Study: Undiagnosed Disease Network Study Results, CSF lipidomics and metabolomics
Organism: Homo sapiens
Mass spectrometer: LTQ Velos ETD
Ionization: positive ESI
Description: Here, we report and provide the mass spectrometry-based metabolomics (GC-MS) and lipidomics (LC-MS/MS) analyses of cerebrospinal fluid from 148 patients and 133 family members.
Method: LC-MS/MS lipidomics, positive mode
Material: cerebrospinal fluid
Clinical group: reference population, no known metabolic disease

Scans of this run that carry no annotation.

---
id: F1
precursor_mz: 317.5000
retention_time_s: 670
peak_list:
  110.147: 44
  111.123: 100
  121.156: 7
  126.166: 35
  149.192: 9
  249.029: 10
  271.781: 7
  299.041: 11

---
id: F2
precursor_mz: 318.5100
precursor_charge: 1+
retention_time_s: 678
peak_list:
  78.069: 68
  125.133: 42
  128.145: 20
  140.116: 24
  157.180: 28
  159.196: 100
  175.221: 62
  197.200: 37
  229.270: 27
  301.201: 31

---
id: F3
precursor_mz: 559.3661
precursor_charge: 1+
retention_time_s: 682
peak_list:
  133.086: 29
  240.906: 53
  313.044: 20
  343.899: 19
  389.190: 49
  423.107: 22
  445.250: 74
  447.211: 100
  501.315: 38
  503.283: 64

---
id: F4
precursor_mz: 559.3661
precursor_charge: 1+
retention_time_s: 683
peak_list:
  447.182: 6
  499.202: 20
  500.508: 9
  501.309: 14
  503.203: 46
  516.510: 6
  523.359: 12
  541.400: 53
  542.370: 37
  559.370: 100

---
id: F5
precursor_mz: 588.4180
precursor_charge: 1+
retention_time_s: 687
peak_list:
  425.385: 17
  501.454: 39
  502.543: 17
  503.328: 30
  531.177: 29
  541.471: 20
  553.425: 24
  569.374: 25
  570.594: 100
  571.512: 93

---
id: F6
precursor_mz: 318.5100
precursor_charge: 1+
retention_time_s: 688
peak_list:
  111.136: 100
  127.149: 44
  154.088: 10
  156.085: 10
  182.163: 17
  208.836: 6
  236.002: 5
  299.970: 6
  300.946: 10
  315.253: 8

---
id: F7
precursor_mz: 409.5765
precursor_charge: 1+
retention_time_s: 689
peak_list:
  108.110: 6
  109.093: 100
  348.656: 4

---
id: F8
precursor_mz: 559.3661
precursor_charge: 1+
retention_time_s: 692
peak_list:
  501.173: 3
  503.189: 100
  504.467: 4
  541.332: 10
  542.540: 5

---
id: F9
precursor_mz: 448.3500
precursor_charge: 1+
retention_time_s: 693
peak_list:
  99.126: 12
  114.139: 10
  141.149: 31
  142.117: 8
  289.213: 23
  290.234: 28
  342.326: 100
  343.348: 10
  344.380: 9
  431.353: 8

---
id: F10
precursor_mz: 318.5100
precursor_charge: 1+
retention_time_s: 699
peak_list:
  105.146: 32
  108.110: 100
  128.152: 49
  166.180: 32
  176.161: 38
  267.277: 34
  269.257: 53
  274.344: 46
  290.340: 54
  298.680: 51

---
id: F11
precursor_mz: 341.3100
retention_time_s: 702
peak_list:
  81.112: 14
  95.099: 22
  97.124: 22
  109.107: 18
  111.122: 13
  123.123: 15
  137.127: 10
  267.251: 30
  285.268: 64
  341.315: 100

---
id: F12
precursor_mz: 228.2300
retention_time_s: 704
peak_list:
  108.000: 11
  116.156: 22
  135.030: 11
  144.106: 15
  170.066: 10
  175.192: 34
  182.161: 17
  192.076: 24
  193.174: 75
  210.213: 100

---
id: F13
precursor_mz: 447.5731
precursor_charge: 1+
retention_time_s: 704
peak_list:
  104.071: 9
  128.082: 8
  147.099: 100
  148.103: 7

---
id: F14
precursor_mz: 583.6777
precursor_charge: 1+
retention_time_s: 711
peak_list:
  219.156: 47
  498.354: 40
  499.274: 28
  501.299: 13
  523.351: 43
  524.379: 17
  525.551: 100
  527.324: 24
  565.421: 33
  566.504: 34

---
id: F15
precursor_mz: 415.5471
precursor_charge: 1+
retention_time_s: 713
peak_list:
  115.059: 100

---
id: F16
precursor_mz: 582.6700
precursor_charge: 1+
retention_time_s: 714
peak_list:
  497.115: 33
  522.305: 21
  523.381: 23
  524.480: 49
  525.209: 27
  526.140: 100
  527.223: 16
  544.345: 15
  564.348: 18
  565.441: 37

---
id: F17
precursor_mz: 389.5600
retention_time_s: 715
peak_list:
  89.075: 100

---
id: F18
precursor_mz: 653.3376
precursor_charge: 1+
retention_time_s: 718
peak_list:
  227.047: 5
  229.099: 4
  281.131: 5
  283.110: 17
  311.142: 9
  337.194: 6
  367.204: 10
  541.213: 11
  597.276: 57
  653.338: 100

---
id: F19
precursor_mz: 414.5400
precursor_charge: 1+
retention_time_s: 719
peak_list:
  114.082: 4
  115.011: 100

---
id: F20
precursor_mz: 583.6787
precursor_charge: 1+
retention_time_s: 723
peak_list:
  219.187: 100
  498.135: 63
  499.153: 57
  523.386: 40
  524.381: 37
  525.154: 51
  526.169: 35
  565.441: 64
  566.441: 57
  567.500: 55

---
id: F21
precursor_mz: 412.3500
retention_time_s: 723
peak_list:
  104.071: 9
  128.082: 5
  146.093: 83
  147.097: 3
  284.296: 3
  301.142: 3
  412.355: 100

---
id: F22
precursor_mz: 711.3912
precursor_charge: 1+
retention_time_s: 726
peak_list:
  626.208: 6
  651.474: 4
  653.330: 100
  653.996: 5
  675.393: 4
  692.745: 3
  693.785: 5

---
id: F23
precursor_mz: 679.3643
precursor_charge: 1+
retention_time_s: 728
peak_list:
  242.180: 14
  265.266: 37
  468.309: 15
  471.268: 16
  541.483: 21
  621.523: 18
  641.034: 23
  642.478: 13
  661.509: 76
  662.481: 100

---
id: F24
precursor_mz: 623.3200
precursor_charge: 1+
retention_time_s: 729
peak_list:
  147.117: 2
  148.121: 1
  244.998: 2
  296.114: 1
  377.093: 1
  378.096: 2
  433.155: 7
  434.159: 15
  435.161: 12
  623.318: 100

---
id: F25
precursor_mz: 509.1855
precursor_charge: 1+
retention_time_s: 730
peak_list:
  223.061: 14
  279.131: 9
  397.046: 5
  453.048: 100

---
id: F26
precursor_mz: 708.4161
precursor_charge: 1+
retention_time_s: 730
peak_list:
  426.450: 13
  446.177: 14
  572.467: 12
  588.820: 13
  621.377: 100
  622.400: 53
  623.272: 19
  672.440: 13
  690.571: 15
  691.728: 12

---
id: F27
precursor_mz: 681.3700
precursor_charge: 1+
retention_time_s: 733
peak_list:
  621.517: 15
  622.344: 100
  623.346: 5
  625.223: 7
  639.326: 7
  662.615: 3
  663.707: 8
  673.035: 5

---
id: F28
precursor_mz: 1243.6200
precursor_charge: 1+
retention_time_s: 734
peak_list:
  621.279: 61
  622.271: 100
  623.290: 54

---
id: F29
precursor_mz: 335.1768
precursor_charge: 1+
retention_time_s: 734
peak_list:
  193.062: 3
  205.073: 4
  213.089: 6
  215.087: 5
  223.017: 23
  243.133: 36
  271.161: 37
  277.112: 9
  279.096: 100
  281.139: 7

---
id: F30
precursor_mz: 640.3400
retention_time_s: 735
peak_list:
  387.183: 8
  388.302: 4
  399.809: 4
  433.193: 23
  434.321: 6
  566.493: 4
  583.421: 5
  584.325: 43
  623.429: 100
  624.464: 4
